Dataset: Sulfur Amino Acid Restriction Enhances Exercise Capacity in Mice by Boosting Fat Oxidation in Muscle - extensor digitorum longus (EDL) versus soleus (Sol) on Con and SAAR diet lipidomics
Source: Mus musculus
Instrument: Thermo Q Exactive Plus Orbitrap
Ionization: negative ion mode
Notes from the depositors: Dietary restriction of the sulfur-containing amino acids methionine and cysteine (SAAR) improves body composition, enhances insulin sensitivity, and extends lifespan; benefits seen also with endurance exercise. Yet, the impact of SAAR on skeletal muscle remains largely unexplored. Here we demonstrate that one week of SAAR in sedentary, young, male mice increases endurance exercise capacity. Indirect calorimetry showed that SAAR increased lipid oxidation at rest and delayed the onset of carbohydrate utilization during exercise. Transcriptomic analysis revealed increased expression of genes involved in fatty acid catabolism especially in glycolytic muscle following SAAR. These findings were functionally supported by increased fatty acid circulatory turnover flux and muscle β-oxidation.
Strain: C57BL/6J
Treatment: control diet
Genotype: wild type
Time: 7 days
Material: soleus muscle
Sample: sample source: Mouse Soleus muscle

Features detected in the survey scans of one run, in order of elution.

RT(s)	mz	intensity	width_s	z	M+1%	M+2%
532	355.286	3.0e5	24	1	31	-
532	803.460	1.0e5	8	1	81	-
532	297.083	9.9e4	21	-	-	-
533	436.284	8.4e5	10	1	22	-
533	439.380	4.8e5	10	1	29	-
533	567.427	1.5e5	52	1	39	-
533	460.083	1.1e5	34	-	-	-
533	548.930	1.0e5	10	-	-	-
534	540.243	6.6e5	10	1	38	35
534	567.262	4.0e5	9	1	36	-
534	349.242	3.3e5	11	1	22	-
534	722.426	1.9e5	11	1	36	-
534	738.421	1.1e5	13	-	-	-
536	327.291	2.0e5	31	-	-	-
537	388.156	2.1e5	11	1	26	-
537	762.457	1.1e5	13	-	-	-
539	512.396	5.9e5	10	1	33	-
539	355.205	2.9e5	9	1	25	30
539	884.493	1.6e5	58	-	-	-
539	902.503	1.5e5	57	1	50	-
540	289.218	2.6e5	10	1	21	-
540	622.374	1.7e5	11	1	34	-
542	313.182	2.1e5	11	1	26	-
542	620.358	1.1e5	17	-	-	-
543	685.396	7.7e5	10	1	42	11
543	239.060	4.4e5	10	-	-	-
543	671.418	3.1e5	10	1	42	-
543	721.374	2.0e5	11	1	48	42
543	224.028	1.9e5	10	-	-	-
543	571.112	1.8e5	9	1	53	68
543	748.392	1.6e5	11	1	50	-
543	313.079	1.6e5	10	-	-	-
543	225.025	1.3e5	10	-	-	-
543	297.048	9.8e4	9	-	-	-
544	367.322	7.2e5	17	1	26	-
544	347.154	3.5e5	19	1	18	-
544	343.228	2.9e5	11	1	25	-
544	485.312	2.3e5	20	1	27	-
544	295.171	2.0e5	10	-	-	-
544	698.426	1.4e5	13	-	-	-
546	239.202	7.0e5	13	1	16	-
546	462.300	5.4e5	10	1	28	-
546	351.291	4.9e5	13	1	23	-
546	666.400	3.9e5	14	1	38	-
546	397.333	2.0e5	21	-	-	-
546	580.327	1.7e5	11	-	-	-
546	636.353	1.0e5	24	-	-	-
547	321.207	3.1e5	11	-	-	-
547	449.364	1.9e5	21	1	34	-
547	449.328	1.3e5	27	-	-	-
549	652.384	5.9e5	11	1	38	-
549	327.254	4.4e5	27	1	21	-
550	437.364	3.4e5	27	1	35	-
550	455.375	2.1e5	17	1	33	-
551	225.186	9.2e5	13	1	14	-
551	596.357	3.2e5	13	1	36	-
551	746.384	2.4e5	8	1	35	-
551	465.395	1.8e5	13	1	29	-
551	585.352	1.7e5	8	1	33	-
551	848.446	1.6e5	10	1	47	-
551	785.449	1.5e5	11	1	52	-
551	845.469	1.5e5	10	1	47	-
551	481.390	1.4e5	41	-	-	-
551	249.186	1.1e5	23	-	-	-
553	564.331	8.1e5	13	1	30	-
553	558.334	5.3e5	10	1	30	28
553	692.415	5.0e5	13	1	35	-
553	383.353	4.1e5	10	1	29	-
553	341.270	3.8e5	21	1	23	-
553	469.390	2.5e5	17	1	40	-
553	453.395	2.4e5	11	1	33	-
553	495.406	2.3e5	17	1	34	-
553	568.363	2.2e5	10	1	32	-
553	326.270	2.2e5	10	-	-	-
553	425.219	1.6e5	14	-	-	-
553	582.829	1.6e5	10	-	-	-
553	525.416	1.5e5	104	1	32	-
553	581.940	1.2e5	10	-	-	-
553	640.338	1.0e5	8	-	-	-
554	483.406	1.8e5	24	1	36	54
554	291.161	1.1e5	10	-	-	-
556	283.228	6.6e5	10	1	21	-
557	325.275	7.9e5	41	1	20	-
557	379.322	5.9e5	16	1	27	-
557	413.210	4.5e5	10	1	23	29
557	413.291	3.7e5	10	1	25	-
557	461.291	3.7e5	11	-	-	-
557	758.628	2.5e5	10	-	-	-
557	731.608	2.4e5	8	1	47	34
557	755.653	1.6e5	10	1	46	-
557	718.431	1.4e5	10	-	-	-
557	820.551	1.4e5	7	1	48	-
557	463.380	1.3e5	13	-	-	-
557	247.170	1.2e5	11	-	-	-
557	484.306	1.2e5	10	-	-	-
557	708.411	1.1e5	13	-	-	-
557	578.347	1.1e5	14	-	-	-
559	379.189	5.0e5	10	1	28	-
559	309.186	4.9e5	10	1	23	-
559	437.291	2.7e5	10	1	29	-
559	365.306	1.1e5	40	-	-	-
560	437.269	1.6e5	13	-	-	-
560	219.176	1.5e5	14	-	-	-
560	358.296	1.4e5	9	-	-	-
560	335.259	1.2e5	30	-	-	-
561	775.621	8.5e5	13	1	59	14
561	751.577	8.4e5	14	1	52	39
561	417.314	3.1e5	11	1	27	26
561	624.389	2.2e5	21	1	37	-
561	463.341	2.0e5	10	-	-	-
561	562.313	1.5e5	8	-	-	-
561	875.583	1.4e5	13	1	64	-
563	253.217	4.9e5	14	1	18	-
563	461.312	2.6e5	13	1	26	-
563	608.394	2.2e5	8	1	36	-
564	384.112	1.2e5	7	-	-	-
564	367.297	1.1e5	7	-	-	-
566	395.244	4.5e5	17	1	26	-
566	275.202	3.4e5	10	1	25	-
566	263.202	1.8e5	14	-	-	-
566	807.453	1.5e5	10	-	-	-
566	458.086	1.2e5	7	-	-	-
566	427.355	1.0e5	8	-	-	-
567	606.341	3.7e5	13	1	35	-
567	449.255	2.3e5	11	-	-	-
567	616.362	2.0e5	11	1	36	-
567	433.317	1.7e5	7	-	-	-
567	590.347	1.6e5	11	-	-	-
567	910.545	9.9e4	30	-	-	-
568	220.147	4.8e5	11	1	11	-
568	928.555	4.8e5	30	1	93	-
568	737.404	3.3e5	11	1	41	44
568	253.160	2.2e5	7	-	-	-
568	608.358	1.9e5	11	1	34	-
568	446.028	1.7e5	10	-	-	-
568	448.025	1.6e5	7	-	-	-
568	592.362	1.5e5	7	-	-	-
568	670.408	1.4e5	10	-	-	-
568	449.192	1.4e5	6	-	-	-
568	535.437	1.3e5	32	-	-	-
568	251.144	1.0e5	8	-	-	-
568	353.189	1.0e5	15	-	-	-
570	237.165	8.1e5	10	1	23	-
570	695.312	5.9e5	7	1	41	-
570	273.186	5.3e5	10	1	29	-
570	239.181	4.7e5	8	-	-	-
570	369.301	4.0e5	11	1	25	-
570	397.369	3.4e5	13	1	26	-
570	251.202	3.3e5	14	-	-	-
570	764.423	3.1e5	13	1	45	-
570	701.427	2.0e5	11	-	-	-
570	425.327	1.8e5	13	-	-	-
570	698.286	1.5e5	6	-	-	-
570	239.144	1.5e5	6	-	-	-
570	715.442	1.3e5	8	-	-	-
570	487.356	1.1e5	11	-	-	-
571	718.417	8.2e5	8	1	59	-
571	955.629	6.5e5	8	1	66	-
571	514.375	2.6e5	10	-	-	-
571	313.275	2.5e5	14	-	-	-
571	597.452	2.5e5	6	-	-	-
571	675.391	2.3e5	7	1	38	-
571	428.073	2.2e5	6	-	-	-
571	975.548	2.0e5	20	1	52	-
571	630.377	1.9e5	11	-	-	-
571	361.275	1.7e5	10	-	-	-
571	521.327	1.7e5	7	-	-	-
571	565.447	1.6e5	8	-	-	-
571	203.144	1.4e5	7	-	-	-
573	528.182	8.4e5	11	1	41	-
573	935.499	6.8e5	7	1	49	-
573	285.243	4.7e5	8	-	-	-
573	850.459	4.5e5	8	1	37	-
573	484.124	4.4e5	8	-	-	-
573	937.566	4.4e5	7	1	79	-
573	847.484	3.8e5	13	1	64	-
573	399.127	3.6e5	7	-	-	-
573	956.587	2.8e5	8	-	-	-
573	486.121	2.8e5	8	-	-	-
573	956.540	2.7e5	7	-	-	-
573	377.214	2.6e5	11	-	-	-
573	732.446	2.4e5	11	1	59	-
573	955.583	2.4e5	6	-	-	-
573	484.088	2.4e5	7	-	-	-
573	294.180	2.4e5	20	-	-	-
573	393.337	2.4e5	14	-	-	-
573	637.367	2.4e5	7	-	-	-
573	823.440	2.3e5	8	-	-	-
573	977.561	2.3e5	15	-	-	-
573	784.287	2.3e5	6	-	-	-
573	219.892	2.1e5	15	-	-	-
573	377.085	2.1e5	13	-	-	-
573	215.092	2.0e5	32	-	-	-
573	474.082	1.8e5	10	-	-	-
573	265.217	1.7e5	25	-	-	-
573	671.414	1.6e5	11	-	-	-
573	698.329	1.0e5	6	-	-	-
574	703.396	8.4e5	8	1	45	-
574	393.205	6.8e5	10	1	28	-
574	464.036	6.6e5	11	1	20	-
